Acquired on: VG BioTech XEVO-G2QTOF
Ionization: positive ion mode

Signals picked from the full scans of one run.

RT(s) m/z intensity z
214 164.043 4.0e2 -
214 542.675 3.3e2 2
214 154.990 1.8e2 -
215 202.086 1.2e2 -
215 345.135 3.7e2 -
215 237.189 2.3e2 -
215 393.045 1.4e2 -
215 485.102 1.4e2 -
215 89.508 1.3e2 -
215 137.059 1.2e2 -
215 627.169 1.2e2 -
215 158.001 2.0e2 -
215 142.123 1.9e2 -
215 497.237 1.2e2 -
215 803.207 1.0e2 -
216 665.245 3.8e2 1
216 186.954 2.4e2 -
216 432.150 2.3e2 -
216 503.193 1.5e2 -
216 459.273 1.2e2 -
216 319.118 1.1e2 -
216 130.966 3.4e2 -
216 171.994 1.7e2 -
216 623.145 1.6e2 -
216 199.990 1.4e2 -
216 393.056 2.8e2 -
216 169.979 2.5e2 -
216 209.153 2.4e2 -
216 182.984 2.0e2 -
217 112.015 1.5e2 -
217 322.148 1.1e2 -
217 199.135 1.1e2 -
218 169.121 1.1e2 -
218 515.108 1.1e2 -
219 391.083 1.0e2 -
220 449.102 3.7e2 -
220 477.609 1.6e2 -
220 449.119 3.4e2 -
220 444.097 2.4e2 -
220 443.300 2.0e2 -
220 958.703 1.8e2 -
220 666.221 2.9e2 -
220 542.665 1.6e2 -
220 625.161 1.5e2 -
221 534.200 2.3e2 -
221 515.098 2.2e2 -
221 951.220 1.6e2 1
221 486.099 1.6e2 -
221 986.156 1.0e2 -
221 182.987 1.9e2 -
221 444.601 1.7e2 -
221 147.931 1.4e2 -
222 235.179 3.9e2 -
222 407.071 3.9e2 -
222 414.181 1.7e2 -
222 153.126 1.6e2 -
222 624.306 1.0e2 -
222 407.079 3.0e2 -
222 435.095 1.6e2 -
222 408.635 1.2e2 -
222 482.631 1.2e2 -
222 210.152 1.1e2 -
223 914.232 3.7e2 1
223 816.255 2.7e2 1
223 444.090 1.5e2 -
223 112.019 1.5e2 -
223 970.194 1.2e2 -
223 128.107 2.6e2 -
223 535.611 2.2e2 -
223 943.732 1.3e2 -
223 536.606 1.1e2 -
224 526.624 1.8e2 -
224 167.108 1.3e2 -
224 422.606 1.2e2 -
224 518.629 1.8e2 -
224 528.116 1.6e2 -
224 466.110 1.2e2 -
225 242.176 3.1e2 -
225 612.174 2.3e2 -
225 936.258 1.6e2 -
225 948.216 1.4e2 -
225 834.257 1.2e2 -
225 705.228 2.7e2 -
226 412.217 4.1e2 -
228 164.044 2.1e2 -
228 535.112 1.7e2 -
228 875.237 1.2e2 -
229 197.115 2.0e2 -
229 379.062 1.6e2 -
229 154.992 1.5e2 -
229 183.101 1.4e2 -
230 89.506 1.2e2 -
230 645.188 1.7e2 1
230 111.520 1.2e2 -
230 571.181 1.1e2 -
230 128.951 2.1e2 -
230 607.151 1.8e2 -
231 369.122 4.0e2 -
231 283.060 3.7e2 1
231 199.990 1.5e2 -
231 153.129 1.5e2 -
231 549.166 1.4e2 -
231 602.240 1.2e2 -
231 621.256 2.0e2 -
232 934.240 1.8e2 -
232 154.988 1.3e2 -
232 158.006 1.2e2 -
232 651.199 1.2e2 -
232 129.089 1.0e2 -
233 147.046 3.2e2 -
233 207.139 2.5e2 -
233 171.992 2.4e2 -
233 852.279 1.9e2 -
233 195.994 1.2e2 -
233 128.948 2.3e2 -
233 1016.325 1.5e2 -
233 918.250 1.0e2 -
233 129.019 1.0e2 -
233 779.264 2.8e2 -
233 202.952 1.2e2 -
234 407.071 1.7e2 -
236 729.879 2.2e2 -
236 142.123 1.7e2 -
236 355.098 3.2e2 -
236 182.986 2.0e2 -
236 199.991 1.4e2 -
236 614.177 1.3e2 -
236 314.130 1.2e2 -
237 191.141 1.8e2 -
237 627.164 1.8e2 -
237 147.933 1.5e2 -
237 947.288 2.8e2 -
237 169.977 2.7e2 -
237 466.112 1.5e2 -
237 133.103 1.3e2 -
237 181.124 1.2e2 -
238 393.060 1.1e2 -
238 141.092 1.1e2 -
238 154.991 2.1e2 -
238 468.246 1.2e2 -
238 191.144 2.4e2 -
238 209.158 2.2e2 -
238 184.984 1.6e2 -
238 141.954 1.3e2 -
238 363.144 2.3e2 -
238 835.261 2.0e2 -
239 465.112 2.3e2 -
239 197.114 1.0e2 -
239 169.975 3.0e2 -
239 289.161 2.6e2 -
239 142.121 1.7e2 -
239 387.199 1.3e2 -
239 648.216 4.0e2 -
239 147.045 2.2e2 -
239 974.260 2.1e2 -
239 633.210 1.3e2 -
239 533.125 1.1e2 -
239 651.228 2.9e2 -
239 206.083 2.6e2 -
239 163.111 1.6e2 -
239 111.079 1.2e2 -
239 252.085 1.2e2 -
239 207.144 1.2e2 -
239 314.140 1.1e2 -
240 112.019 3.1e2 -
240 636.248 2.5e2 -
240 651.240 2.4e2 -
240 836.281 1.9e2 -
240 102.034 1.3e2 -
240 135.081 1.1e2 -
240 158.002 1.4e2 -
240 653.263 1.4e2 -
240 171.992 2.2e2 -
240 344.153 1.8e2 -
240 353.087 1.5e2 -
241 186.957 2.4e2 -
241 653.240 1.9e2 -
241 128.949 2.1e2 -
241 177.056 2.3e2 -
241 341.057 1.1e2 -
242 219.099 4.1e2 -
242 141.959 1.4e2 -
242 533.135 1.4e2 -
242 181.120 1.4e2 -
242 934.242 1.3e2 -
242 734.123 2.9e2 -
242 734.527 2.0e2 -
242 197.119 1.3e2 -
242 933.267 1.1e2 -
243 182.194 2.2e2 -
243 916.657 1.9e2 2
244 779.281 3.4e2 -
245 209.155 2.0e2 -
245 182.185 1.5e2 -
245 227.165 1.1e2 -
245 130.048 1.0e2 -
246 202.951 1.2e2 -
247 450.067 1.2e2 -
248 950.129 2.0e2 -
248 89.504 1.6e2 -
